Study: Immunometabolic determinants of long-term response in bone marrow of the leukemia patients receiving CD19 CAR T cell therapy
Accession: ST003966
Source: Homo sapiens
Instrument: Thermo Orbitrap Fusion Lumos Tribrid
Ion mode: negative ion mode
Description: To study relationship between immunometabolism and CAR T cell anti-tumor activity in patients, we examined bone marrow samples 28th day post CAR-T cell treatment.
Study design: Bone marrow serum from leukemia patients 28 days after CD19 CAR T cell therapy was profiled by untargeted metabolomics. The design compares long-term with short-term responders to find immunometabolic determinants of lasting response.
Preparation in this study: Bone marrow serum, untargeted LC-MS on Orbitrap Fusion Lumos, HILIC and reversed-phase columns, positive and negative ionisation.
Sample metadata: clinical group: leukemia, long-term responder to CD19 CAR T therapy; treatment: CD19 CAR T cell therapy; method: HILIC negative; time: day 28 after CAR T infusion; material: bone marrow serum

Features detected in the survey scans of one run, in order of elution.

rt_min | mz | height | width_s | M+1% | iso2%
8.55 | 526.1358 | 7.9e4 | 3 | - | -
8.55 | 313.0631 | 2.0e5 | 3 | - | -
8.55 | 355.9781 | 1.8e5 | 4 | 21 | 13
8.55 | 161.9939 | 1.3e5 | 4 | - | -
8.55 | 320.0476 | 1.1e5 | 4 | - | -
8.55 | 481.1145 | 9.5e4 | 3 | - | -
8.55 | 395.0662 | 7.7e4 | 3 | - | -
8.56 | 186.0384 | 9.0e5 | 5 | 6 | -
8.56 | 189.0129 | 1.5e5 | 4 | - | -
8.56 | 268.0415 | 1.2e5 | 4 | - | -
8.57 | 286.9119 | 1.8e5 | 4 | - | -
8.57 | 350.0446 | 7.1e4 | 4 | - | -
8.58 | 148.0615 | 1.7e5 | 4 | - | -
8.58 | 116.0716 | 1.7e5 | 55 | - | -
8.60 | 284.0987 | 1.0e6 | 3 | 9 | -
8.60 | 299.0973 | 9.6e5 | 4 | 9 | -
8.60 | 258.0707 | 7.7e5 | 4 | 8 | -
8.60 | 325.1254 | 3.1e5 | 3 | 16 | -
8.60 | 227.1038 | 1.1e5 | 18 | - | -
8.60 | 189.0048 | 1.1e5 | 4 | - | -
8.61 | 311.1098 | 1.2e6 | 3 | 10 | -
8.61 | 114.0196 | 8.2e5 | 3 | 4 | -
8.61 | 87.0087 | 4.8e5 | 10 | - | -
8.61 | 305.0116 | 3.6e5 | 5 | 12 | -
8.61 | 95.0251 | 2.7e5 | 4 | - | -
8.61 | 293.0491 | 2.4e5 | 3 | - | -
8.61 | 367.0849 | 1.9e5 | 3 | - | -
8.61 | 242.0518 | 1.9e5 | 3 | - | -
8.61 | 269.0878 | 1.9e5 | 3 | - | -
8.61 | 125.0244 | 1.5e5 | 3 | - | -
8.61 | 439.1176 | 1.5e5 | 3 | - | -
8.61 | 99.0087 | 1.3e5 | 4 | - | -
8.61 | 132.0432 | 1.2e5 | 3 | - | -
8.61 | 381.1005 | 1.1e5 | 4 | - | -
8.61 | 453.1332 | 9.8e4 | 3 | - | -
8.61 | 111.0200 | 8.3e4 | 4 | - | -
8.61 | 377.0557 | 8.1e4 | 4 | - | -
8.61 | 277.0863 | 7.3e4 | 3 | - | -
8.61 | 359.1198 | 6.9e4 | 2 | - | -
8.62 | 174.0408 | 9.8e5 | 3 | 7 | -
8.62 | 161.0455 | 9.7e5 | 4 | 7 | -
8.62 | 295.0523 | 2.4e5 | 4 | - | -
8.62 | 130.0509 | 6.7e4 | 5 | - | -
8.63 | 473.1628 | 6.4e5 | 3 | 14 | -
8.63 | 221.0667 | 2.2e5 | 8 | - | -
8.63 | 341.1090 | 1.6e5 | 3 | 11 | -
8.63 | 382.9889 | 9.3e4 | 4 | - | -
8.64 | 377.0858 | 4.7e5 | 3 | 14 | 27
8.64 | 308.0988 | 2.1e5 | 4 | - | -
8.64 | 188.0564 | 2.0e5 | 3 | - | -
8.64 | 404.1049 | 1.3e5 | 3 | - | -
8.64 | 329.1080 | 1.2e5 | 3 | - | -
8.64 | 344.0147 | 9.6e4 | 2 | - | -
8.64 | 303.0698 | 7.5e4 | 3 | - | -
8.64 | 216.0237 | 6.5e4 | 5 | - | -
8.65 | 167.9972 | 7.0e5 | 3 | - | -
8.65 | 259.0128 | 1.6e5 | 3 | - | -
8.65 | 189.9791 | 1.3e5 | 3 | - | -
8.65 | 257.0755 | 1.1e5 | 3 | - | -
8.65 | 271.9823 | 6.6e4 | 3 | - | -
8.65 | 368.0843 | 1.6e5 | 3 | - | -
8.65 | 387.0569 | 7.6e4 | 3 | - | -
8.65 | 516.2050 | 7.2e4 | 3 | - | -
8.65 | 349.0378 | 6.7e4 | 3 | - | -
8.66 | 328.1240 | 5.4e5 | 3 | 10 | -
8.66 | 411.1266 | 4.2e5 | 2 | - | -
8.66 | 296.0518 | 3.0e5 | 3 | - | -
8.66 | 78.9590 | 1.8e5 | 3 | - | -
8.66 | 157.0619 | 9.5e4 | 3 | - | -
8.66 | 372.1502 | 7.8e4 | 2 | - | -
8.67 | 371.1661 | 1.3e6 | 2 | 13 | -
8.67 | 349.1842 | 4.9e5 | 2 | - | -
8.67 | 348.0537 | 3.5e5 | 3 | 10 | -
8.67 | 338.0948 | 3.1e5 | 4 | 10 | -
8.67 | 342.1396 | 2.9e5 | 4 | 13 | -
8.67 | 227.1150 | 2.0e5 | 3 | - | -
8.67 | 453.1696 | 1.7e5 | 3 | - | -
8.67 | 301.1130 | 1.2e5 | 3 | - | -
8.67 | 162.0772 | 1.1e5 | 3 | - | -
8.67 | 426.0313 | 7.0e4 | 3 | - | -
8.67 | 259.0660 | 6.8e4 | 4 | - | -
8.68 | 165.0405 | 1.6e5 | 14 | - | -
8.68 | 232.0470 | 1.3e5 | 4 | - | -
8.68 | 420.0981 | 9.8e4 | 4 | - | -
8.69 | 147.0299 | 1.7e5 | 7 | - | -
8.69 | 325.1141 | 1.4e5 | 3 | - | -
8.69 | 361.0909 | 7.9e4 | 3 | - | -
8.72 | 245.1143 | 1.3e5 | 3 | - | -
8.72 | 267.0963 | 9.3e4 | 3 | - | -
8.72 | 313.9311 | 6.9e4 | 11 | - | -
8.73 | 196.9943 | 5.5e5 | 9 | - | -
8.73 | 256.9610 | 3.6e5 | 8 | - | -
8.73 | 182.0319 | 3.1e5 | 18 | 6 | -
8.73 | 233.9242 | 2.4e5 | 9 | 11 | 12
8.73 | 173.9575 | 2.4e5 | 16 | - | -
8.73 | 250.9816 | 1.8e5 | 7 | - | -
8.73 | 276.9429 | 1.4e5 | 12 | - | -
8.73 | 156.9975 | 9.9e4 | 24 | - | -
8.73 | 336.9643 | 9.5e4 | 7 | - | -
8.73 | 262.9896 | 9.5e4 | 11 | - | -
8.73 | 236.9528 | 7.2e4 | 7 | - | -
8.73 | 294.8884 | 6.6e4 | 8 | - | -
8.73 | 236.9713 | 2.1e5 | 24 | - | -
8.73 | 286.9508 | 1.2e5 | 18 | - | -
8.73 | 288.9467 | 8.3e4 | 11 | - | -
8.73 | 293.8911 | 8.0e4 | 8 | - | -
8.73 | 252.9786 | 7.7e4 | 7 | - | -
8.73 | 127.0012 | 7.4e4 | 24 | - | -
8.74 | 208.9346 | 6.5e5 | 11 | - | -
8.74 | 286.9120 | 3.2e5 | 8 | - | -
8.74 | 115.0036 | 2.9e5 | 3 | - | -
8.74 | 210.9314 | 2.8e5 | 11 | - | -
8.74 | 310.9022 | 2.0e5 | 8 | - | -
8.74 | 234.9213 | 2.0e5 | 8 | - | -
8.74 | 205.0829 | 1.8e5 | 3 | - | -
8.74 | 194.9058 | 1.6e5 | 11 | - | -
8.74 | 288.9089 | 1.5e5 | 8 | - | -
8.74 | 146.9659 | 1.0e5 | 6 | - | -
8.74 | 370.8688 | 9.7e4 | 8 | 25 | 20
8.74 | 309.1085 | 9.2e4 | 3 | - | -
8.74 | 374.8947 | 8.2e4 | 7 | - | -
8.74 | 197.0067 | 7.9e4 | 3 | - | -
8.74 | 116.9724 | 7.0e4 | 8 | - | -
8.75 | 234.9758 | 5.9e5 | 24 | - | -
8.75 | 305.0232 | 2.2e5 | 8 | 11 | -
8.75 | 292.9459 | 1.6e5 | 8 | - | -
8.75 | 194.9887 | 1.3e5 | 19 | - | -
8.75 | 387.0264 | 1.0e5 | 7 | - | -
8.75 | 235.9536 | 9.9e4 | 11 | - | -
8.75 | 210.9691 | 8.1e4 | 12 | - | -
8.76 | 254.9817 | 5.5e5 | 3 | - | -
8.76 | 223.0200 | 2.3e5 | 22 | - | -
8.76 | 141.0202 | 1.7e5 | 23 | - | -
8.76 | 336.9099 | 1.1e5 | 7 | - | -
8.77 | 154.9474 | 5.6e5 | 16 | - | -
8.77 | 292.8916 | 4.2e5 | 8 | - | -
8.77 | 254.9611 | 3.4e5 | 8 | - | -
8.77 | 174.9541 | 2.6e5 | 9 | - | -
8.77 | 314.9281 | 2.3e5 | 7 | - | -
8.77 | 232.9789 | 2.1e5 | 8 | - | -
8.77 | 113.9889 | 1.6e5 | 92 | - | -
8.77 | 358.9463 | 1.5e5 | 7 | - | -
8.77 | 98.9719 | 1.2e5 | 19 | - | -
8.77 | 382.1007 | 9.5e4 | 2 | - | -
8.77 | 334.9385 | 8.2e4 | 7 | - | -
8.77 | 290.9423 | 7.5e4 | 7 | - | -
8.77 | 396.9310 | 7.4e4 | 7 | - | -
8.77 | 171.0275 | 7.3e4 | 10 | - | -
8.77 | 299.0062 | 7.2e4 | 16 | - | -
8.79 | 396.1149 | 8.2e4 | 3 | - | -
8.80 | 171.0064 | 1.5e5 | 5 | - | -
8.81 | 205.0093 | 3.1e5 | 4 | 8 | -
8.81 | 139.0377 | 3.1e5 | 4 | - | -
8.81 | 203.0303 | 2.0e5 | 3 | - | -
8.81 | 285.0332 | 1.2e5 | 3 | - | -
8.81 | 351.0052 | 1.0e5 | 3 | - | -
8.81 | 349.0259 | 7.8e4 | 2 | - | -
8.82 | 269.0019 | 5.1e5 | 3 | - | -
8.82 | 287.0125 | 2.0e5 | 5 | 9 | -
8.82 | 269.9837 | 1.9e5 | 3 | - | -
8.82 | 152.0023 | 1.6e5 | 3 | - | -
8.82 | 256.0680 | 1.4e5 | 4 | - | -
8.82 | 137.0584 | 1.4e5 | 3 | - | -
8.82 | 319.9798 | 7.5e4 | 3 | - | -
8.82 | 255.9873 | 6.8e4 | 4 | - | -
8.82 | 254.0081 | 6.5e4 | 2 | - | -
8.83 | 176.0441 | 2.4e5 | 6 | 6 | -
8.84 | 73.0296 | 5.5e5 | 2 | - | -
8.84 | 248.1017 | 8.8e4 | 4 | - | -
8.84 | 294.2274 | 6.4e4 | 3 | - | -
8.85 | 258.0472 | 1.4e5 | 8 | - | -
8.86 | 236.0653 | 3.5e5 | 9 | - | -
8.86 | 345.1294 | 1.6e5 | 5 | 15 | -
8.86 | 286.9508 | 1.2e5 | 4 | - | -
8.87 | 250.0809 | 5.1e5 | 5 | 9 | -
8.87 | 208.9346 | 3.5e5 | 5 | - | -
8.87 | 331.1138 | 1.5e5 | 6 | 14 | -
8.87 | 286.9120 | 1.5e5 | 5 | - | -
8.87 | 328.0276 | 1.0e5 | 5 | - | -
8.87 | 332.0842 | 7.3e4 | 5 | - | -
8.87 | 288.9089 | 7.0e4 | 4 | - | -
8.88 | 342.0431 | 1.6e5 | 5 | 13 | 23
8.88 | 235.9536 | 7.5e4 | 5 | - | -
8.89 | 193.0354 | 1.1e6 | 4 | - | -
8.89 | 275.0385 | 1.1e5 | 4 | - | -
8.89 | 322.1133 | 6.9e4 | 5 | - | -
8.89 | 508.7450 | 9.3e5 | 3 | 57 | -
8.89 | 131.0462 | 9.0e5 | 3 | 4 | -
8.89 | 213.0493 | 1.3e5 | 3 | - | -
8.89 | 305.0119 | 9.5e4 | 3 | - | -
8.89 | 308.0979 | 9.3e4 | 3 | - | -
8.90 | 617.7384 | 1.1e6 | 2 | 60 | -
8.90 | 138.9707 | 2.3e5 | 4 | - | -
8.90 | 628.7295 | 2.0e5 | 2 | - | -
8.90 | 166.9837 | 1.8e5 | 14 | - | -
8.90 | 460.1617 | 1.4e5 | 2 | - | -
8.90 | 267.0722 | 1.1e5 | 4 | - | -
8.90 | 253.0500 | 1.0e5 | 2 | - | -
8.90 | 239.1150 | 8.1e4 | 3 | - | -
8.91 | 270.0031 | 5.0e5 | 7 | - | -
